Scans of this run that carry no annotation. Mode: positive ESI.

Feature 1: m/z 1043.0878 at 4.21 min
LOW ABUNDANCE, below 5%: 1033.595; 520.262; 518.305
LESS ABUNDANT, 5-25%: 1032.603; 1031.595; 540.283; 517.303; 500.287; 499.289; 482.281; 463.273; 462.265
ABUNDANT, above 25% of base peak: 539.282; 538.280; 516.296; 498.287; 481.280; 480.276

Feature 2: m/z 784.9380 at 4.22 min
LOW ABUNDANCE, below 5%: 522.274; 503.265; 499.284; 464.266
LESS ABUNDANT, 5-25%: 540.282; 539.283; 521.272; 516.299; 502.264; 498.289; 482.273; 463.269; 337.252
ABUNDANT, above 25% of base peak: 538.281; 520.270; 481.279; 480.277; 462.264

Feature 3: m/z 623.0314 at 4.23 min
LOW ABUNDANCE, below 5%: 478.986; 287.948
LESS ABUNDANT, 5-25%: 541.007; 475.993; 457.982; 455.986; 415.972; 413.975; 393.969; 373.966; 353.955; 351.958; 331.954; 289.942
ABUNDANT, above 25% of base peak: 623.032; 558.017; 540.006; 477.989

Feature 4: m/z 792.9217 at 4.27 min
LOW ABUNDANCE, below 5%: 560.275; 554.250; 500.213; 499.282; 483.287; 201.168; 175.149
LESS ABUNDANT, 5-25%: 539.275; 538.280; 520.272; 518.222; 498.290; 482.280; 481.282; 463.266; 462.268; 337.253
ABUNDANT, above 25% of base peak: 480.277

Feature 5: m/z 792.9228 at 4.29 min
LOW ABUNDANCE, below 5%: 516.295; 500.214; 498.279; 309.250; 224.060; 201.164
LESS ABUNDANT, 5-25%: 539.284; 520.262; 518.223; 502.255; 482.267; 463.267; 462.264; 337.256; 126.027
ABUNDANT, above 25% of base peak: 538.278; 481.280; 480.277

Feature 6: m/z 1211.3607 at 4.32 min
LOW ABUNDANCE, below 5%: 1055.566; 540.284
LESS ABUNDANT, 5-25%: 1054.578; 1053.589; 1032.597; 1031.582; 1031.486; 539.281; 518.302; 517.300; 500.289; 499.287; 482.275
ABUNDANT, above 25% of base peak: 538.280; 516.299; 498.288; 481.279; 480.277

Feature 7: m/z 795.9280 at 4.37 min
LOW ABUNDANCE, below 5%: 519.215
LESS ABUNDANT, 5-25%: 560.258; 540.283; 521.274; 520.268; 518.227; 502.250; 498.285; 482.274; 463.282; 463.241; 462.266; 337.251; 255.215
ABUNDANT, above 25% of base peak: 539.283; 538.281; 481.280; 480.273

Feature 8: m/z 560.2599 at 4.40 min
LOW ABUNDANCE, below 5%: 558.240; 555.254; 554.252; 534.201; 524.253; 524.222; 518.205; 362.119; 337.241; 309.256; 255.222; 201.167; 200.075; 199.076; 184.072; 169.987; 161.136
ABUNDANT, above 25% of base peak: 560.263

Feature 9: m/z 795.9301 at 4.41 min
LESS ABUNDANT, 5-25%: 560.269; 540.270; 539.267; 522.255; 521.240; 502.265; 500.208; 482.280; 480.205; 463.265; 462.261; 354.205; 353.230; 337.254
ABUNDANT, above 25% of base peak: 538.280; 520.266; 481.281; 480.276

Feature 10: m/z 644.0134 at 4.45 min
LESS ABUNDANT, 5-25%: 644.023; 573.253; 572.266; 556.218; 555.241; 554.110; 480.277
ABUNDANT, above 25% of base peak: 554.246

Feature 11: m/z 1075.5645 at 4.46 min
LESS ABUNDANT, 5-25%: 1075.553; 562.236; 561.280; 560.172; 539.288; 539.239; 538.196; 521.263; 520.277; 516.296; 499.292; 498.277; 482.280; 481.270; 480.285; 480.248
ABUNDANT, above 25% of base peak: 560.262; 538.285

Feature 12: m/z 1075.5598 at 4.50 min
LOW ABUNDANCE, below 5%: 563.327; 558.230; 543.270; 540.255; 538.208; 521.252; 503.274; 463.291; 447.314
LESS ABUNDANT, 5-25%: 562.256; 561.263; 539.297; 538.286; 522.315; 520.282; 481.293; 480.288
ABUNDANT, above 25% of base peak: 560.261

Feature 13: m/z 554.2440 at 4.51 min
LOW ABUNDANCE, below 5%: 536.117; 508.231; 504.294; 500.232; 475.321; 455.317; 255.210; 218.002; 199.993; 185.079; 104.109
LESS ABUNDANT, 5-25%: 537.244; 536.236; 518.239; 474.323
ABUNDANT, above 25% of base peak: 554.247; 473.324; 184.075

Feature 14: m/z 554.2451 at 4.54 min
LOW ABUNDANCE, below 5%: 538.270; 538.239; 537.233; 518.213; 499.279; 455.309; 337.251; 199.981; 126.024
LESS ABUNDANT, 5-25%: 536.238; 498.272; 475.327; 148.006; 104.110
ABUNDANT, above 25% of base peak: 554.249; 474.326; 473.322; 184.074

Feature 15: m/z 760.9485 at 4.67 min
LOW ABUNDANCE, below 5%: 524.292; 500.307; 480.281; 462.261; 339.270; 148.004
LESS ABUNDANT, 5-25%: 523.285; 505.279; 504.273; 487.270; 486.266; 483.297; 482.294; 466.284
ABUNDANT, above 25% of base peak: 522.284; 465.285; 464.282

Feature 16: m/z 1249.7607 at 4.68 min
LOW ABUNDANCE, below 5%: 1000.460; 999.435; 981.613; 466.242; 464.154
LESS ABUNDANT, 5-25%: 1002.612; 1001.612; 502.305; 501.309; 484.293; 483.295; 466.280
ABUNDANT, above 25% of base peak: 1000.607; 999.608; 500.300; 482.293; 465.284; 464.281

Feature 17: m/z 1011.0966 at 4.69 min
LOW ABUNDANCE, below 5%: 1000.610; 516.305; 484.300; 481.287
LESS ABUNDANT, 5-25%: 999.611; 524.282; 523.289; 504.277; 501.298; 500.305; 498.286; 483.296; 480.275; 466.282
ABUNDANT, above 25% of base peak: 522.286; 482.292; 465.283; 464.282

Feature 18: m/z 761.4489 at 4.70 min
LOW ABUNDANCE, below 5%: 506.279; 500.311; 483.296; 480.276; 339.268; 208.067; 148.007
LESS ABUNDANT, 5-25%: 524.284; 523.288; 505.286; 487.270; 486.268; 482.295; 466.280
ABUNDANT, above 25% of base peak: 522.285; 504.274; 465.287; 464.283

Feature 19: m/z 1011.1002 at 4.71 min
LOW ABUNDANCE, below 5%: 484.296; 462.270
LESS ABUNDANT, 5-25%: 999.611; 524.289; 523.289; 516.299; 504.275; 501.309; 500.305; 498.286; 483.290; 481.280; 480.279; 466.290
ABUNDANT, above 25% of base peak: 522.283; 482.292; 465.285; 464.281

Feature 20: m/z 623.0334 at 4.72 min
LESS ABUNDANT, 5-25%: 559.030; 541.009; 478.991; 457.980; 455.985; 415.969; 413.976; 351.959; 331.957; 289.944; 269.938; 125.995
ABUNDANT, above 25% of base peak: 623.033; 558.018; 540.006; 477.990; 475.991; 393.972

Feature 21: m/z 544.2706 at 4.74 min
LOW ABUNDANCE, below 5%: 542.251; 538.236; 536.183; 526.241; 518.217; 510.224; 486.245; 443.311; 415.318; 415.293; 413.306; 397.255; 255.220; 209.130; 184.074; 159.120; 104.105
ABUNDANT, above 25% of base peak: 544.265

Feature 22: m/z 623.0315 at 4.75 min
LESS ABUNDANT, 5-25%: 559.021; 541.011; 478.978; 475.992; 455.985; 415.975; 413.976; 393.970; 351.960; 333.948; 331.952; 289.944; 269.939; 204.973
ABUNDANT, above 25% of base peak: 623.032; 558.015; 540.006; 477.989

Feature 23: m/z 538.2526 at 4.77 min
LESS ABUNDANT, 5-25%: 520.248; 502.230; 475.340; 419.340; 417.334; 402.329; 255.208; 227.184; 213.164; 201.159; 159.118; 147.119
ABUNDANT, above 25% of base peak: 538.251; 401.333; 400.329; 399.324; 184.074; 148.008

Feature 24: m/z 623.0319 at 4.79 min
LOW ABUNDANCE, below 5%: 478.991; 353.958; 287.947
LESS ABUNDANT, 5-25%: 541.007; 475.993; 457.982; 455.988; 415.972; 413.976; 393.972; 351.960; 331.952; 291.939; 289.943
ABUNDANT, above 25% of base peak: 623.031; 558.017; 540.006; 477.988

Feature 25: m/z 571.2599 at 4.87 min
LOW ABUNDANCE, below 5%: 555.255; 554.255; 535.246; 517.209; 491.323; 473.296; 458.327; 457.277; 455.283; 439.320; 421.303; 399.327; 184.064
LESS ABUNDANT, 5-25%: 553.249; 476.344; 457.327
ABUNDANT, above 25% of base peak: 571.263; 475.341

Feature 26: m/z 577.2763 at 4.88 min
LOW ABUNDANCE, below 5%: 575.316; 557.245; 556.266; 539.259; 477.334; 475.348; 461.291; 461.265; 457.315; 417.342; 381.306; 363.309; 355.192; 184.073
LESS ABUNDANT, 5-25%: 575.257; 538.248; 142.940
ABUNDANT, above 25% of base peak: 577.280

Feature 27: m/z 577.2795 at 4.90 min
LOW ABUNDANCE, below 5%: 538.171; 461.315; 419.355; 363.317; 185.070; 157.077; 104.112
LESS ABUNDANT, 5-25%: 542.272; 539.256; 538.252; 524.284; 504.322; 475.343; 184.075; 148.009; 142.944; 142.918
ABUNDANT, above 25% of base peak: 577.275

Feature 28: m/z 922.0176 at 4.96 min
LESS ABUNDANT, 5-25%: 677.948; 566.264; 560.226; 514.171; 480.277; 479.306; 473.337; 464.284; 462.267; 457.328; 337.228; 299.974; 264.092
ABUNDANT, above 25% of base peak: 922.018

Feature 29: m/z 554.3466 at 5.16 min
LOW ABUNDANCE, below 5%: 538.251; 536.215; 502.275; 476.340; 439.222; 438.219; 283.241; 258.124; 184.018; 105.111
LESS ABUNDANT, 5-25%: 475.336; 452.240; 312.115; 185.077; 104.110
ABUNDANT, above 25% of base peak: 184.075

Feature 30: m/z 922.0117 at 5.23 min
LOW ABUNDANCE, below 5%: 695.719; 356.190; 184.068; 175.976; 129.093
LESS ABUNDANT, 5-25%: 560.269; 502.253; 409.242
ABUNDANT, above 25% of base peak: 922.017

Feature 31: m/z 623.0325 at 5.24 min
LESS ABUNDANT, 5-25%: 541.007; 457.977; 455.984; 415.973; 413.977; 395.970; 373.971; 351.961; 331.955; 289.943; 287.949; 125.994
ABUNDANT, above 25% of base peak: 623.034; 558.020; 540.007; 477.989; 475.989; 393.971

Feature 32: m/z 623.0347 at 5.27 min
LESS ABUNDANT, 5-25%: 541.008; 475.995; 457.985; 455.986; 416.959; 415.975; 413.974; 395.969; 351.958; 333.948; 331.950; 289.943; 245.936
ABUNDANT, above 25% of base peak: 623.033; 558.019; 540.006; 477.988; 393.970

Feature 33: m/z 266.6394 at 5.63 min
LESS ABUNDANT, 5-25%: 264.066; 255.005; 246.996; 240.100; 216.980; 198.972; 190.964; 185.074; 180.955; 167.029; 154.944; 149.012; 125.099; 125.000; 112.991
ABUNDANT, above 25% of base peak: 228.979; 184.076; 104.110

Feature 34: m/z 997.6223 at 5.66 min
LESS ABUNDANT, 5-25%: 997.626; 518.310; 506.319; 505.311; 495.333; 494.326; 482.327; 482.277; 458.233; 457.168; 446.250; 184.070
ABUNDANT, above 25% of base peak: 517.307; 516.303; 504.297; 457.231; 445.232; 104.110

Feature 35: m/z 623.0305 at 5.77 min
LESS ABUNDANT, 5-25%: 541.007; 477.000; 457.987; 455.986; 415.976; 413.973; 393.971; 353.949; 351.960; 331.953; 289.945; 287.945; 125.994
ABUNDANT, above 25% of base peak: 623.033; 558.014; 540.006; 477.989; 475.991

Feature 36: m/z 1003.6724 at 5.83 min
LOW ABUNDANCE, below 5%: 1003.670; 530.321; 510.348; 498.342; 490.329; 471.246
LESS ABUNDANT, 5-25%: 518.313; 509.338; 497.337; 185.078; 104.110
ABUNDANT, above 25% of base peak: 508.337; 496.337; 184.074

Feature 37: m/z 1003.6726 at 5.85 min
LOW ABUNDANCE, below 5%: 497.235; 478.336; 185.078
LESS ABUNDANT, 5-25%: 1003.682; 530.323; 519.323; 518.318; 510.341; 509.344; 498.348; 497.336; 471.251; 459.241; 146.986; 104.110
ABUNDANT, above 25% of base peak: 508.337; 496.336; 184.075

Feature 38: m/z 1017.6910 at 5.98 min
LOW ABUNDANCE, below 5%: 524.365; 520.328; 498.350; 485.252; 478.329; 460.253
LESS ABUNDANT, 5-25%: 1017.696; 544.335; 523.350; 519.329; 497.342; 459.250; 185.073; 104.110
ABUNDANT, above 25% of base peak: 522.352; 518.322; 496.339; 184.074

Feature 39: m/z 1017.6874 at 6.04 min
LOW ABUNDANCE, below 5%: 544.336; 524.359; 510.356; 504.343; 498.347; 494.324; 478.326; 185.076
LESS ABUNDANT, 5-25%: 1017.691; 497.341; 104.109
ABUNDANT, above 25% of base peak: 523.358; 522.354; 496.337; 184.075

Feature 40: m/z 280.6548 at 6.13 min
LOW ABUNDANCE, below 5%: 135.932
LESS ABUNDANT, 5-25%: 258.042; 244.026; 240.099; 228.984; 198.963; 192.948; 190.961; 185.081; 169.044; 167.025; 150.037; 136.930; 112.992; 104.108
ABUNDANT, above 25% of base peak: 216.979; 184.077; 149.015

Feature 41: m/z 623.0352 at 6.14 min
LESS ABUNDANT, 5-25%: 541.006; 478.992; 475.991; 457.984; 455.979; 415.963; 413.974; 395.972; 351.964; 349.963; 331.956; 289.950; 287.938
ABUNDANT, above 25% of base peak: 623.030; 558.020; 540.005; 477.986; 393.971

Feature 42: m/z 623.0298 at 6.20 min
LESS ABUNDANT, 5-25%: 558.012; 541.009; 475.994; 457.983; 455.983; 415.973; 413.977; 393.972; 373.966; 353.957; 351.957; 331.951; 291.938; 290.929; 289.943
ABUNDANT, above 25% of base peak: 623.032; 540.008; 477.991

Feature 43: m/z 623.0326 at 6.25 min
LESS ABUNDANT, 5-25%: 541.003; 478.988; 475.995; 455.986; 415.974; 413.973; 353.939; 352.943; 351.959; 331.952; 289.947; 287.949; 184.075
ABUNDANT, above 25% of base peak: 623.034; 558.020; 540.005; 477.987; 393.969

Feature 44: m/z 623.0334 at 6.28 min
LESS ABUNDANT, 5-25%: 541.009; 478.983; 475.988; 455.985; 415.974; 413.981; 373.970; 371.976; 351.957; 331.952; 289.939; 287.951; 184.077
ABUNDANT, above 25% of base peak: 623.034; 558.016; 540.005; 477.991; 393.970

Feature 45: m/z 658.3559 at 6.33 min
LOW ABUNDANCE, below 5%: 658.346; 560.340; 158.083; 146.978
LESS ABUNDANT, 5-25%: 542.311; 485.353; 342.308; 276.060; 238.090; 221.088; 203.077; 184.059; 140.072; 127.065; 122.061
ABUNDANT, above 25% of base peak: 341.304; 220.082; 202.073

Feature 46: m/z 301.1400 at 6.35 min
LESS ABUNDANT, 5-25%: 301.137; 246.997; 246.976; 245.156; 240.102; 240.022; 210.971; 198.959; 192.958; 181.028; 172.950; 172.924; 136.936; 125.005
ABUNDANT, above 25% of base peak: 228.978; 216.980; 190.964; 184.072

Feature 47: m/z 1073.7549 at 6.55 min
LOW ABUNDANCE, below 5%: 572.366; 550.254; 548.363; 526.385; 522.352; 506.355
LESS ABUNDANT, 5-25%: 1073.754; 552.392; 547.355; 532.373; 525.372; 487.280
ABUNDANT, above 25% of base peak: 551.389; 550.386; 546.351; 524.371; 184.074; 104.110

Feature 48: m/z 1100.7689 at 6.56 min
LOW ABUNDANCE, below 5%: 1100.766; 1097.750; 560.365; 548.359
LESS ABUNDANT, 5-25%: 574.376; 573.369; 552.385; 547.357; 546.351; 532.375; 514.293; 513.291; 487.274; 184.074
ABUNDANT, above 25% of base peak: 572.368; 551.388; 550.385; 104.108

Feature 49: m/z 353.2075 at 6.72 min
LESS ABUNDANT, 5-25%: 353.206; 309.173; 265.278; 264.206; 195.119; 185.072; 149.059; 137.096; 125.002; 101.043; 96.086
ABUNDANT, above 25% of base peak: 264.270; 184.075

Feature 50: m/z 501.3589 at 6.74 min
LOW ABUNDANCE, below 5%: 341.319; 297.186; 280.054; 198.109; 175.029; 104.104
LESS ABUNDANT, 5-25%: 461.260; 232.124; 184.076
ABUNDANT, above 25% of base peak: 501.360

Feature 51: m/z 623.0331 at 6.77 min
LESS ABUNDANT, 5-25%: 541.013; 478.970; 475.991; 455.987; 415.977; 413.977; 353.956; 351.960; 341.303; 331.956; 289.943; 283.020; 265.013
ABUNDANT, above 25% of base peak: 623.031; 558.019; 540.003; 477.989; 393.974

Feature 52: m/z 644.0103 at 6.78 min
LOW ABUNDANCE, below 5%: 323.987; 197.041; 111.100
LESS ABUNDANT, 5-25%: 469.360; 465.232; 465.158; 334.239; 333.150; 286.982; 286.949; 184.075; 104.112
ABUNDANT, above 25% of base peak: 333.239

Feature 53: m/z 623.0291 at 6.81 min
LESS ABUNDANT, 5-25%: 541.011; 539.900; 475.994; 455.988; 415.971; 413.972; 395.963; 341.303; 331.953; 289.946; 287.949; 283.011; 165.095
ABUNDANT, above 25% of base peak: 623.032; 558.020; 540.007; 477.986; 393.967

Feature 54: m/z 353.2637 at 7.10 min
LOW ABUNDANCE, below 5%: 266.279; 264.210; 203.026; 185.078; 171.029; 131.055; 128.059; 115.056; 98.990
LESS ABUNDANT, 5-25%: 353.260; 265.270; 124.999
ABUNDANT, above 25% of base peak: 264.268; 184.076

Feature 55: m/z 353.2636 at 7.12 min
LOW ABUNDANCE, below 5%: 263.106; 236.189; 186.084; 184.029; 149.056
LESS ABUNDANT, 5-25%: 353.265; 265.270; 264.197; 249.149; 185.073; 135.079; 124.998; 95.092
ABUNDANT, above 25% of base peak: 264.269; 184.075

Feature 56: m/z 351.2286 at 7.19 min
LESS ABUNDANT, 5-25%: 349.218; 265.286; 256.266; 221.104; 215.067; 185.078
ABUNDANT, above 25% of base peak: 264.270; 184.075

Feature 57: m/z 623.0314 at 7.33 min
LESS ABUNDANT, 5-25%: 541.011; 477.915; 475.990; 457.985; 455.990; 415.969; 413.976; 391.976; 354.944; 352.943; 351.963; 331.958; 289.945
ABUNDANT, above 25% of base peak: 623.029; 558.016; 540.005; 477.986; 393.966

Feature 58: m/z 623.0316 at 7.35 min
LESS ABUNDANT, 5-25%: 559.024; 541.005; 478.990; 475.992; 455.988; 415.972; 413.977; 393.975; 373.962; 351.958; 331.958; 290.923; 289.947; 204.979
ABUNDANT, above 25% of base peak: 623.034; 557.999; 540.008; 477.992

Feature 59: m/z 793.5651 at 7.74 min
LOW ABUNDANCE, below 5%: 778.595; 725.520; 606.549; 605.562; 544.427; 542.492; 504.369; 434.881; 407.279; 349.126; 315.223; 270.964; 176.056; 104.996
LESS ABUNDANT, 5-25%: 438.197; 185.076
ABUNDANT, above 25% of base peak: 793.569; 184.074

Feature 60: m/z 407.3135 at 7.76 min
LOW ABUNDANCE, below 5%: 265.216; 186.056; 179.108
LESS ABUNDANT, 5-25%: 407.316; 265.268; 264.175; 177.088; 163.081; 135.004; 125.002; 105.079
ABUNDANT, above 25% of base peak: 264.265; 184.075

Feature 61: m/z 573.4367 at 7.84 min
LOW ABUNDANCE, below 5%: 513.299; 187.069; 106.968
LESS ABUNDANT, 5-25%: 184.073
ABUNDANT, above 25% of base peak: 573.429

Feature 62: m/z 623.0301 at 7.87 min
LESS ABUNDANT, 5-25%: 557.956; 540.995; 457.982; 455.974; 415.970; 413.973; 393.969; 351.960; 331.948; 291.926; 289.938; 287.952; 204.976
ABUNDANT, above 25% of base peak: 623.031; 558.012; 540.003; 477.985; 475.994

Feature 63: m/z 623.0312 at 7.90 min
LESS ABUNDANT, 5-25%: 541.014; 477.928; 457.985; 455.991; 415.971; 413.972; 395.971; 393.937; 353.959; 351.972; 289.935; 269.939
ABUNDANT, above 25% of base peak: 623.036; 558.018; 540.004; 477.989; 475.999; 393.974

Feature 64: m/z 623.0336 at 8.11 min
LESS ABUNDANT, 5-25%: 559.033; 558.022; 541.022; 540.993; 539.935; 478.996; 477.943; 475.998; 455.988; 455.945; 415.971; 413.956; 393.970; 331.953; 287.949
ABUNDANT, above 25% of base peak: 623.030; 540.007; 477.992

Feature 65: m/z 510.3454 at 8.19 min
LESS ABUNDANT, 5-25%: 283.262; 256.269; 117.092; 104.093
ABUNDANT, above 25% of base peak: 510.347; 184.075

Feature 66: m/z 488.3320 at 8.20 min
LESS ABUNDANT, 5-25%: 431.214; 310.922; 284.936; 227.951; 216.918; 184.895; 159.098; 133.077
ABUNDANT, above 25% of base peak: 488.325; 226.946; 158.962

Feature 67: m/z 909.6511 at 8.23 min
LOW ABUNDANCE, below 5%: 771.776; 627.498; 606.810; 541.332; 514.875; 430.898; 368.881; 362.912; 352.915; 310.903; 305.983; 283.017; 268.005; 200.957; 158.959; 133.032
LESS ABUNDANT, 5-25%: 226.948
ABUNDANT, above 25% of base peak: 909.650

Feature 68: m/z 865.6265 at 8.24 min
LOW ABUNDANCE, below 5%: 667.488; 361.288; 320.848; 270.979; 252.882; 216.936; 200.961; 177.000; 158.964; 146.983
LESS ABUNDANT, 5-25%: 184.074
ABUNDANT, above 25% of base peak: 865.625

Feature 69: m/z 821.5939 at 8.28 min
LOW ABUNDANCE, below 5%: 765.602; 764.590; 764.534; 695.510; 694.526; 641.603; 336.930; 226.955; 216.924; 200.959; 185.073; 146.981; 140.074; 134.997; 126.010
LESS ABUNDANT, 5-25%: 640.604
ABUNDANT, above 25% of base peak: 821.597; 184.074

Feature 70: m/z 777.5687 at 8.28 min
LOW ABUNDANCE, below 5%: 722.498; 591.561; 474.341; 439.237; 438.198; 437.166; 368.893; 327.196; 310.933; 234.908; 216.930; 200.961; 200.946; 185.073; 184.882; 158.965
LESS ABUNDANT, 5-25%: 184.075
ABUNDANT, above 25% of base peak: 777.569

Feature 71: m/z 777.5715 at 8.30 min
LOW ABUNDANCE, below 5%: 775.564; 726.860; 599.495; 437.199; 368.877; 339.281; 336.930; 310.903; 299.020; 242.943; 234.906; 226.950; 200.954; 185.085; 174.953; 146.984
ABUNDANT, above 25% of base peak: 777.576; 184.074

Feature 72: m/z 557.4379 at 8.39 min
LOW ABUNDANCE, below 5%: 264.264; 264.249; 226.956; 223.148; 216.922; 200.952; 184.892; 184.080; 158.956; 133.072
ABUNDANT, above 25% of base peak: 557.437

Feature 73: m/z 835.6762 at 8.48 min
LOW ABUNDANCE, below 5%: 779.607; 777.530; 776.526; 650.545; 200.947; 185.080
LESS ABUNDANT, 5-25%: 835.667; 778.612; 778.569; 777.595; 776.590; 654.618; 653.590; 652.596; 226.956; 158.969; 146.981
ABUNDANT, above 25% of base peak: 184.074

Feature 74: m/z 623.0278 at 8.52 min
LESS ABUNDANT, 5-25%: 559.021; 557.948; 539.913; 475.996; 457.980; 455.990; 415.967; 413.981; 393.972; 353.953; 331.944; 289.945; 216.925; 158.961
ABUNDANT, above 25% of base peak: 623.032; 558.017; 540.003; 477.981

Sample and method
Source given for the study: animalia
Mass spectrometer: maXis
Preparation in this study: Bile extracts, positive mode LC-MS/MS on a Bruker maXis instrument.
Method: positive mode LC-MS/MS, maXis
Material: bile
Title: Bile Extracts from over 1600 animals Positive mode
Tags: Bile Acids, Animals, Bile Salts
Accession: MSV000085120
